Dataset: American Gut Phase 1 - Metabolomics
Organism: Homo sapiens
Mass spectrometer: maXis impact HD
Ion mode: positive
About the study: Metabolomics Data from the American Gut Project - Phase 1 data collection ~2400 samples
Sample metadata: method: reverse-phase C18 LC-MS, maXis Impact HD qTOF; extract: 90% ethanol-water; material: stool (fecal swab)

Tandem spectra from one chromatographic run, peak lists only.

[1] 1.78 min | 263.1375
strong (>30%): 261.128
medium (5-30%): 136.063 220.106 239.022 257.033 263.138
weak (<5%): 80.051 112.972 125.023 135.079 143.048 177.097 178.086 187.056 193.966 194.065 198.111 203.078 227.110 237.081 240.067 241.029

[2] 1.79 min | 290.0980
strong (>30%): 82.065 117.035 117.996 134.017 143.115 144.106 160.058 164.054 171.135 189.042 190.163 204.035 204.071 221.071 224.025 230.073 230.864 231.086 244.119 246.128 246.979 268.057 281.153 290.101
medium (5-30%): 159.036 217.071 254.058 255.018

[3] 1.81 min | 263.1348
strong (>30%): 261.131
medium (5-30%): 263.136
weak (<5%): 127.085 141.065 144.081 148.114 154.063 172.984 182.087 200.074 216.113 222.026 229.117 244.116 251.011

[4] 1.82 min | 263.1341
strong (>30%): 261.130
medium (5-30%): 263.137
weak (<5%): 86.091 118.085 132.081 143.014 149.095 154.914 161.069 163.212 171.051 173.132 180.067 202.011 203.025 207.941 218.065 227.111 229.102 239.148 244.981 246.118 254.168 257.992 258.022 261.069

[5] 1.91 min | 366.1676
strong (>30%): 142.050 366.164
medium (5-30%): 115.977 127.088 144.077 149.026 170.039 173.101 194.007 197.126 208.077 208.139 216.953 218.078 219.111 222.037 245.143 254.918 269.940 294.191 298.118 320.161 342.240 343.002 347.135 347.156 349.195 351.164

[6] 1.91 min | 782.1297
strong (>30%): 144.080
medium (5-30%): 145.080 161.108 162.115 168.064 185.082 207.982 210.920 221.030 251.141 267.035 323.165 339.210 341.053 366.974 437.077 550.840 601.039 605.679 622.038 712.970 772.323
weak (<5%): 288.086 294.078 304.122 370.074 631.234 733.254

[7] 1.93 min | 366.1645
strong (>30%): 142.053 366.168
medium (5-30%): 114.050 142.018 147.021 161.108 166.998 167.122 167.155 170.047 179.085 195.119 209.090 214.047 215.146 264.164 265.084 283.114 299.081 302.154 319.109 320.155 321.158 322.997 347.134 351.156 356.160 364.218

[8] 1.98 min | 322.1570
strong (>30%): 303.141 322.159
medium (5-30%): 110.099 123.048 201.107 209.008 227.100 265.947 300.098 304.144
weak (<5%): 112.111 115.051 120.078 140.005 144.082 156.076 166.085 175.058 184.073 185.101 185.132 195.107 206.031 245.027 263.883 268.148 286.762 320.126

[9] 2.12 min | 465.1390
strong (>30%): 465.140
medium (5-30%): 96.892 136.072 140.082 159.029 171.107 184.183 187.068 217.033 237.011 237.062 239.089 240.095 282.027 285.754 292.147 293.074 302.085 303.142 355.004 361.131 413.167 420.998 429.156 430.136 446.187 462.138 463.170

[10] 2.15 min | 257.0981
strong (>30%): 257.099
medium (5-30%): 88.097 93.076 97.062 107.045 130.050 150.041 164.105 178.081 180.109 188.075 188.105 189.050 190.110 192.135 198.099 211.064 211.116 216.971 221.126 223.105 228.058 230.053 230.187 238.040 238.061 239.157 248.090

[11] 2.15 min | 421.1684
strong (>30%): 421.170
medium (5-30%): 85.033 162.116 168.029 182.024 198.070 205.038 215.243 227.017 231.079 265.059 269.146 293.146 299.098 303.069 305.171 316.094 323.108 348.123 356.214 369.171 376.160 386.124 390.102 396.117 402.158 419.127 419.664

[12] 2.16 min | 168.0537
strong (>30%): 84.959 168.054
medium (5-30%): 82.018 95.083 102.970 117.041 121.081 123.096 125.983 126.045 132.005 133.010 135.047 136.050 138.041 139.052 140.092 142.037 143.997 146.084 148.054 149.076 151.089 155.080 156.025 159.025 163.034
weak (<5%): 160.056

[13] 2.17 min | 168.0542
strong (>30%): 168.054
medium (5-30%): 84.959 125.987 126.044
weak (<5%): 104.031 117.037 127.964 139.052 141.060 144.092 145.012 149.961 150.994 151.024 155.042

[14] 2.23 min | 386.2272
strong (>30%): 386.227
medium (5-30%): 117.090 139.041 150.101 158.091 166.058 169.076 175.089 179.074 194.998 207.122 212.104 224.086 233.110 238.112 247.074 253.053 265.082 326.818 331.010 340.213 341.222 353.119 363.040 372.182 376.134 384.118 384.210

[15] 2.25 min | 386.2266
strong (>30%): 386.229
medium (5-30%): 110.065 120.081 121.102 135.114 154.067 156.077 166.014 176.075 188.073 199.104 211.074 213.170 223.063 223.111 223.145 224.107 264.084 264.107 265.007 265.079 283.080 361.092 363.040 367.279 384.157 384.212 384.246

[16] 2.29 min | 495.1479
strong (>30%): 495.147
medium (5-30%): 82.038 90.054 91.038 131.075 164.073 167.070 195.056 196.023 202.055 209.101 230.077 237.134 324.108 327.860 331.067 361.139 374.003 405.076 417.122 423.117 432.687 435.120 476.294 490.936 492.221 493.146 493.262

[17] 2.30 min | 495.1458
strong (>30%): 495.146
medium (5-30%): 157.093 165.987 169.050 171.100 171.152 173.009 182.145 198.090 224.099 225.137 243.116 244.898 258.124 290.115 299.042 314.218 317.097 327.129 356.219 410.249 416.129 420.046 474.130 477.292 492.206 493.172 493.219

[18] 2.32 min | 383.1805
strong (>30%): 209.082 383.176
medium (5-30%): 84.081 116.072 118.065 122.059 130.086 137.039 147.111 163.081 223.149 243.062 245.111 261.042 268.184 271.871 289.247 320.148 337.191 338.201 340.223 341.210 351.133 364.149 367.211 372.191 381.131 381.181

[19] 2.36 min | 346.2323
strong (>30%): 89.059 133.085 327.201
medium (5-30%): 177.111 328.205 329.207 344.229
weak (<5%): 87.044 90.063 134.089 178.115 195.123 221.138 222.143 239.148 283.174 327.143

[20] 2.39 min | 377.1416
strong (>30%): 377.142
medium (5-30%): 319.134 375.164
weak (<5%): 81.033 107.053 118.095 145.034 172.085 180.080 182.001 188.141 207.069 227.111 234.120 251.084 272.039 288.104 303.982 320.154 321.147 331.112 337.182 349.005 356.799 358.147 366.721 366.773 367.661

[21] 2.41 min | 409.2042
strong (>30%): 409.204
medium (5-30%): 111.083 121.065 144.083 187.139 188.019 201.123 229.117 245.030 263.056 264.092 365.151 391.162 391.193 392.203 394.146 399.674 407.146 407.190
weak (<5%): 133.061 172.055 234.070 252.122 345.185 389.176 390.661 393.271 401.654

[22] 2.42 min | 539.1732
strong (>30%): 539.172
medium (5-30%): 138.125 157.093 215.090 224.132 279.136 296.081 308.205 339.165 419.223 420.226 451.666 498.495 518.131 537.207 537.260
weak (<5%): 101.022 163.086 185.053 199.072 253.130 259.110 296.139 331.082 339.015 377.114 510.195 526.165

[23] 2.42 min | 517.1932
strong (>30%): 437.238
medium (5-30%): 137.063 174.054 177.057 209.053 211.073 231.103 237.036 246.074 259.146 260.103 266.105 286.128 297.098 307.145 337.092 343.056 354.098 366.114 390.676 399.104 400.112 408.657 438.236 469.208 480.256 515.146 515.203

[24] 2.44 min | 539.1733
strong (>30%): 539.172
medium (5-30%): 141.072 144.059 145.008 155.068 176.077 182.062 191.074 209.088 227.021 229.077 244.124 248.079 259.003 274.092 290.787 310.114 354.074 393.172 419.229 437.232 439.246 440.245 455.203 519.253 536.208 537.219 537.466

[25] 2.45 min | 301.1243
strong (>30%): 301.127
medium (5-30%): 84.082 185.127
weak (<5%): 79.051 98.974 120.079 121.063 123.119 124.087 125.073 142.052 144.110 160.120 164.823 166.018 177.097 187.079 198.090 209.977 214.105 239.082 261.146 269.060 274.724 276.039 283.093 284.086 299.176

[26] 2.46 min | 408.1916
strong (>30%): 408.191
medium (5-30%): 136.074 305.157 356.098 363.166 388.138 391.188 406.154 406.192
weak (<5%): 81.030 140.115 179.061 180.102 186.065 201.119 246.074 263.134 289.190 294.039 296.129 308.325 339.050 349.183 365.150 374.086 375.068 376.130 394.797

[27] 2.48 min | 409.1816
strong (>30%): 407.188 409.183
weak (<5%): 103.122 141.062 147.031 148.117 163.113 165.054 173.045 182.107 199.136 205.051 205.089 212.122 233.075 259.024 261.730 267.066 274.095 278.098 318.099 363.163 363.951 373.149 390.124 396.955 406.853 407.111

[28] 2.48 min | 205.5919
strong (>30%): 139.052 145.017 161.064 163.026 183.079
medium (5-30%): 82.954 85.865 108.041 126.045 142.999 152.058 156.011 161.028 163.054 164.043 174.076 181.034 184.076 189.044 196.082
weak (<5%): 76.901 121.007 121.100 138.039 171.980 173.984 185.079 187.031

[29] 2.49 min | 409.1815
strong (>30%): 407.189 409.182
medium (5-30%): 349.184
weak (<5%): 231.079 277.095 303.110 319.126 350.190 363.155 407.069

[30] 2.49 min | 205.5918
strong (>30%): 161.063 163.028 183.078
medium (5-30%): 100.990 126.044 139.051 145.018 181.041 184.085 187.028 189.040
weak (<5%): 93.060 116.024 119.000 126.022 130.086 135.049 148.059 151.022 152.060 153.974 157.070 162.062 174.074 174.135 185.043 185.071 199.940
